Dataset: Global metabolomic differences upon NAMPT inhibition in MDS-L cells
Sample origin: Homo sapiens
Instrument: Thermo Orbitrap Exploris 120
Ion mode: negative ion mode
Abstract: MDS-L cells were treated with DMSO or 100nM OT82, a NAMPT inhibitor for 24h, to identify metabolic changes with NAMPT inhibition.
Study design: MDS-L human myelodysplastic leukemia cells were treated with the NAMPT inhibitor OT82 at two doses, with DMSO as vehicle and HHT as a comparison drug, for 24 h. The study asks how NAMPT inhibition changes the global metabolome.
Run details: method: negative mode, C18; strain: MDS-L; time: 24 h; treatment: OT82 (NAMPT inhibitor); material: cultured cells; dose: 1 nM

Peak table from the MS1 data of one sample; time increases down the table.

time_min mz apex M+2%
1.34 103.004 5.0e4 -
1.34 112.986 1.3e5 -
1.35 74.025 2.6e5 -
1.35 75.009 2.5e5 -
1.35 121.030 1.0e5 -
1.35 117.019 8.0e4 -
1.35 116.035 7.6e4 -
1.35 109.041 7.4e4 -
1.35 113.024 6.2e4 -
1.35 72.993 5.4e4 -
1.35 88.004 3.4e4 -
1.35 124.052 3.2e4 -
1.35 127.040 3.3e4 -
1.37 174.955 1.5e5 -
1.37 116.973 1.7e5 -
1.37 312.823 1.3e5 -
1.37 120.032 1.0e5 -
1.38 118.016 2.8e4 -
1.38 71.014 6.9e4 -
1.38 109.041 6.9e4 -
1.39 96.020 2.9e4 -
1.41 96.960 1.2e5 -
1.41 97.041 1.0e5 -
1.41 121.030 9.4e4 -
1.41 176.950 6.2e4 -
1.42 121.030 8.9e4 -
1.42 94.030 3.3e4 -
1.44 89.024 1.2e5 -
1.44 93.021 1.1e5 -
1.45 117.929 1.4e5 -
1.45 97.041 1.2e5 -
1.45 78.959 1.2e5 -
1.48 96.960 1.1e5 -
1.49 121.030 9.4e4 -
1.51 109.041 6.2e4 -
1.51 112.986 1.3e5 -
1.51 124.040 6.9e4 -
1.51 193.963 5.9e4 -
1.53 121.030 1.0e5 -
1.54 109.041 7.2e4 -
1.55 86.025 1.2e5 -
1.55 124.040 8.8e4 -
1.55 102.020 4.3e4 -
1.55 97.041 1.1e5 -
1.55 94.030 3.4e4 -
1.55 117.056 2.6e4 -
1.56 121.030 8.9e4 -
1.56 117.929 1.2e5 -
1.56 271.940 6.7e4 -
1.57 97.041 1.0e5 -
1.57 178.966 2.6e4 -
1.58 92.928 9.1e4 -
1.58 118.016 2.9e4 -
1.59 124.040 7.3e4 -
1.60 124.040 8.2e4 -
1.60 109.041 6.3e4 -
1.60 94.030 3.6e4 -
1.61 93.021 1.1e5 -
1.62 115.040 8.7e4 -
1.63 68.002 2.9e4 -
1.65 121.030 9.8e4 -
1.65 126.905 8.2e4 -
1.65 115.040 8.6e4 -
1.66 257.925 3.3e4 -
1.68 121.030 1.1e5 -
1.68 174.955 1.6e5 -
1.69 124.040 6.9e4 -
1.69 143.991 3.0e4 -
1.69 68.014 1.5e5 -
1.69 113.036 8.2e4 -
1.69 84.991 8.0e4 -
1.70 226.083 2.6e4 -
1.71 97.041 9.9e4 -
1.71 111.020 4.4e4 -
1.71 206.944 3.0e4 -
1.72 282.084 4.3e4 -
1.73 266.089 2.4e5 -
1.73 160.936 1.2e5 -
1.73 245.103 1.0e5 -
1.73 199.007 4.1e4 -
1.73 194.906 1.6e5 -
1.73 303.961 8.7e4 -
1.73 182.046 4.5e4 -
1.73 385.964 2.6e4 -
1.74 109.041 9.4e4 -
1.74 291.007 3.8e4 -
1.74 304.959 3.4e4 -
1.74 107.025 3.0e4 -
1.74 134.047 1.9e5 -
1.74 312.095 8.1e4 -
1.74 125.036 3.8e4 -
1.74 186.114 3.3e4 -
1.74 398.982 2.7e4 -
1.74 185.043 2.7e4 -
1.74 247.119 1.6e5 -
1.74 201.113 1.1e5 -
1.74 302.066 1.1e5 -
1.74 326.111 1.1e5 -
1.74 229.108 9.5e4 -
1.74 302.963 8.9e4 -
1.74 124.040 8.4e4 -
1.74 106.041 8.2e4 -
1.74 130.965 5.3e4 -
1.74 318.974 4.4e4 -
1.74 218.958 3.6e4 -
1.74 137.024 3.4e4 -
1.74 145.087 3.0e4 -
1.74 237.971 2.9e4 -
1.74 256.236 2.9e4 -
1.75 177.968 3.4e5 -
1.75 277.060 3.3e5 -
1.75 310.116 2.5e5 -
1.75 301.104 1.3e5 -
1.75 287.089 1.3e5 -
1.75 316.979 1.2e5 -
1.75 296.100 1.1e5 -
1.75 279.057 1.0e5 -
1.75 238.969 9.6e4 -
1.75 222.956 8.5e4 -
1.75 286.071 7.7e4 -
1.75 176.970 7.4e4 -
1.75 305.023 3.6e4 -
1.75 94.030 3.5e4 -
1.75 315.109 3.4e4 -
1.75 384.966 3.4e4 -
1.75 164.072 2.8e4 -
1.75 267.087 2.7e4 -
1.75 174.955 1.8e5 -
1.75 317.977 1.4e5 -
1.75 273.098 1.2e5 -
1.75 375.166 9.2e4 -
1.75 163.040 3.5e4 -
1.75 285.098 3.3e4 -
1.75 683.268 3.1e4 -
1.75 165.019 2.9e4 -
1.75 110.036 2.9e4 -
1.75 297.098 2.7e4 -
1.76 85.030 2.0e5 -
1.76 220.960 1.9e5 -
1.76 271.070 5.7e4 -
1.76 179.035 4.2e4 -
1.76 163.953 4.2e4 -
1.76 289.945 3.5e4 -
1.76 187.010 1.7e5 -
1.76 135.045 7.7e4 -
1.76 151.043 7.2e4 -
1.76 176.950 6.6e4 -
1.76 283.029 3.9e4 -
1.76 143.021 3.5e4 -
1.76 311.114 3.1e4 -
1.76 370.950 2.8e4 -
1.77 221.958 3.0e5 -
1.77 183.103 1.5e5 -
1.77 177.041 4.0e4 -
1.77 129.976 3.9e4 -
1.77 513.155 3.4e4 -
1.77 269.013 3.0e4 -
1.77 200.129 5.9e4 -
1.77 151.077 5.2e4 -
1.77 151.040 4.7e4 -
1.77 160.939 3.8e4 -
1.77 140.986 2.8e4 -
1.78 238.913 3.6e4 -
1.78 207.012 1.1e5 -
1.78 235.979 1.0e5 -
1.78 256.155 6.6e4 -
1.78 182.010 5.4e4 -
1.78 171.048 4.9e4 -
1.78 172.994 4.3e4 -
1.78 325.129 3.5e4 -
1.78 100.934 3.2e4 -
1.78 287.150 2.4e5 -
1.78 157.087 1.5e5 -
1.78 236.977 1.1e5 -
1.78 183.005 6.4e4 -
1.78 339.145 5.0e4 -
1.79 401.079 3.9e5 -
1.79 415.095 3.8e5 -
1.79 403.197 2.6e5 -
1.79 159.103 2.5e5 -
1.79 165.056 1.5e5 -
1.79 213.113 1.1e5 -
1.79 255.124 9.4e4 -
1.79 365.118 9.3e4 -
1.79 417.074 8.7e4 -
1.79 231.124 7.7e4 -
1.79 443.192 5.5e4 -
1.79 457.208 5.3e4 -
1.79 207.942 4.8e4 -
1.79 425.182 4.4e4 -
1.79 323.150 4.1e4 -
1.79 385.150 3.9e4 -
1.79 429.177 3.9e4 -
1.79 397.150 3.9e4 -
1.79 455.192 3.7e4 -
1.79 427.161 3.4e4 -
1.79 441.177 3.3e4 -
1.79 487.219 3.1e4 -
1.79 367.140 2.8e4 -
1.79 189.007 2.7e4 -
1.79 573.177 2.1e5 -
1.79 275.150 1.9e5 -
1.79 356.104 9.0e4 -
1.79 399.202 7.4e4 -
1.79 251.969 6.2e4 -
1.79 249.032 6.2e4 -
1.79 327.181 6.0e4 -
1.79 287.186 5.5e4 -
1.79 383.171 5.0e4 -
1.79 397.187 4.6e4 -
1.79 411.166 4.6e4 -
1.79 203.129 4.3e4 -
1.79 196.025 3.5e4 -
1.79 395.171 3.4e4 -
1.79 459.224 3.3e4 -
1.79 309.134 3.0e4 -
1.80 122.025 7.5e4 -
1.80 342.088 6.6e4 -
1.80 99.009 5.3e4 -
1.80 427.198 5.3e4 -
1.80 413.218 5.1e4 -
1.80 485.239 4.6e4 -
1.80 441.213 4.5e4 -
1.80 439.197 4.1e4 -
1.80 473.239 3.8e4 -
1.80 455.229 3.6e4 -
1.80 411.202 3.5e4 -
1.80 257.139 3.0e5 -
1.80 236.096 2.8e5 -
1.80 269.139 1.6e5 -
1.80 323.090 1.3e5 -
1.80 285.171 1.1e5 -
1.80 283.155 1.1e5 -
1.80 211.097 8.6e4 -
1.80 231.160 6.5e4 -
1.80 359.207 5.4e4 -
1.80 443.229 5.2e4 -
1.80 469.208 4.6e4 -
1.80 205.072 4.5e4 -
1.80 367.176 3.8e4 -
1.80 471.224 3.8e4 -
1.80 385.223 3.6e4 -
1.80 499.218 3.0e4 -
1.81 301.166 2.9e5 -
1.81 319.133 1.4e5 -
1.81 247.072 1.2e5 -
1.81 374.221 9.9e4 -
1.81 347.135 7.1e4 -
1.81 277.123 7.1e4 -
1.81 193.087 6.8e4 -
1.81 237.113 6.2e4 -
1.81 369.192 5.6e4 -
1.81 382.129 5.4e4 -
1.81 357.107 5.1e4 -
1.81 249.078 3.8e5 -
1.81 173.118 3.0e5 -
1.81 245.139 2.4e5 -
1.81 355.110 1.4e5 -
1.81 201.077 1.1e5 -
1.81 519.149 9.9e4 -
1.81 162.046 9.6e4 -
1.81 217.108 9.4e4 -
1.81 301.202 8.2e4 -
1.81 193.090 4.6e4 -
1.81 405.177 3.7e4 -
1.81 116.072 3.4e4 -
1.81 381.192 2.9e4 -
1.82 273.134 2.1e5 -
1.82 289.129 1.6e5 -
1.82 487.306 1.2e5 -
1.82 289.166 1.2e5 -
1.82 93.001 8.2e4 -
1.82 389.145 8.0e4 -
1.82 281.143 7.6e4 -
1.82 71.014 7.1e4 -
1.82 258.171 5.9e4 -
1.82 511.182 4.4e4 -
1.82 569.264 4.3e4 -
1.82 287.114 2.6e5 -
1.82 279.127 1.8e5 -
1.82 498.289 1.7e5 -
1.82 243.087 6.7e4 -
1.82 514.325 5.8e4 -
1.82 163.025 5.5e4 -
1.82 219.088 5.5e4 -
1.82 153.056 5.0e4 -
1.82 259.191 4.8e4 -
1.82 355.212 4.8e4 -
1.82 383.207 4.4e4 -
1.83 345.155 3.2e5 -
1.83 227.129 2.0e5 -
1.83 303.145 1.7e5 -
1.83 448.307 1.5e5 -
1.83 180.056 9.9e4 -
1.83 262.096 9.7e4 -
1.83 199.098 8.0e4 -
1.83 381.132 7.8e4 -
1.83 301.121 7.0e4 -
1.83 344.979 6.6e4 -
1.83 207.103 6.1e4 -
1.83 289.093 4.6e4 -
1.83 339.181 4.4e4 -
1.83 427.234 3.9e4 -
1.83 247.119 3.8e4 -
1.83 238.072 3.6e4 -
1.83 115.076 3.4e5 -
1.83 87.009 2.2e5 -
1.83 343.176 1.5e5 -
1.83 249.153 1.3e5 -
1.83 389.218 1.3e5 -
1.83 319.140 1.2e5 -
1.83 157.069 1.1e5 -
1.83 332.143 1.0e5 -
1.83 379.153 6.9e4 -
1.83 380.051 5.9e4 -
1.83 573.292 5.9e4 -
1.83 245.176 4.3e4 -
1.83 257.103 3.6e5 -
1.83 185.082 2.6e5 -
1.83 389.182 1.7e5 -
1.83 259.119 1.3e5 -
1.83 273.098 9.7e4 -
1.83 303.109 9.7e4 -
1.83 275.114 9.2e4 -
1.83 269.103 8.4e4 -
1.83 321.111 7.4e4 -
1.83 211.061 7.2e4 -
1.83 119.035 6.7e4 -
1.83 235.101 4.4e4 -
1.83 259.082 4.0e4 -
1.83 112.040 3.8e4 -
1.83 391.161 3.7e4 -
1.83 169.051 3.0e4 -
1.84 271.119 3.9e5 -
1.84 317.124 3.7e5 -
1.84 375.166 1.9e5 -
1.84 175.080 1.8e5 -
1.84 307.095 1.2e5 -
1.84 300.048 1.2e5 -
1.84 305.124 7.0e4 -
1.84 427.219 6.3e4 -
1.84 293.080 6.2e4 -
1.84 392.156 6.0e4 -
1.84 291.145 6.0e4 -
1.84 225.077 5.7e4 -
1.84 183.066 5.3e4 -
1.84 342.001 5.3e4 -
1.84 357.014 5.1e4 -
1.84 313.148 4.9e4 -
1.84 217.072 4.2e4 -
1.84 311.186 3.9e4 -
1.84 172.958 3.4e4 -
1.84 283.111 2.6e5 -
1.84 377.182 1.2e5 -
1.84 188.137 1.1e5 -
1.84 267.160 1.0e5 -
1.84 303.051 1.0e5 -
1.84 303.181 9.3e4 -
1.84 391.197 8.1e4 -
1.84 433.208 7.4e4 -
1.84 181.087 6.6e4 -
1.84 377.076 5.9e4 -
1.84 449.150 5.5e4 -
1.84 233.103 4.0e4 -
1.85 302.073 2.7e5 -
1.85 301.041 1.9e5 -
1.85 365.137 1.8e5 -
1.85 363.166 1.2e5 -
1.85 329.124 1.2e5 -
1.85 587.307 1.2e5 -
1.85 297.171 7.8e4 -
1.85 367.032 7.8e4 -
1.85 167.071 7.1e4 -
1.85 163.076 6.7e4 -
1.85 263.060 6.1e4 -
1.85 313.202 4.9e4 -
1.85 349.106 4.8e4 -
1.85 295.155 4.5e4 -
1.85 300.044 2.5e5 -
1.85 267.073 2.0e5 -
1.85 175.062 1.5e5 -
1.85 423.179 1.4e5 -
1.85 271.155 1.3e5 -
1.85 355.029 1.2e5 -
1.85 353.137 1.1e5 -
1.85 343.125 1.0e5 -
1.85 265.142 9.7e4 -
1.85 394.976 9.5e4 -
1.85 319.176 8.8e4 -
1.85 122.025 8.7e4 -
1.85 363.060 8.3e4 -
1.85 131.035 6.9e4 -
1.85 345.119 4.9e4 -
1.85 129.019 3.8e4 -
1.85 331.972 3.6e4 -
1.86 317.161 4.1e5 -
1.86 324.179 3.5e5 -
1.86 241.108 2.5e5 -
1.86 315.137 2.4e5 -
1.86 353.032 2.4e5 -
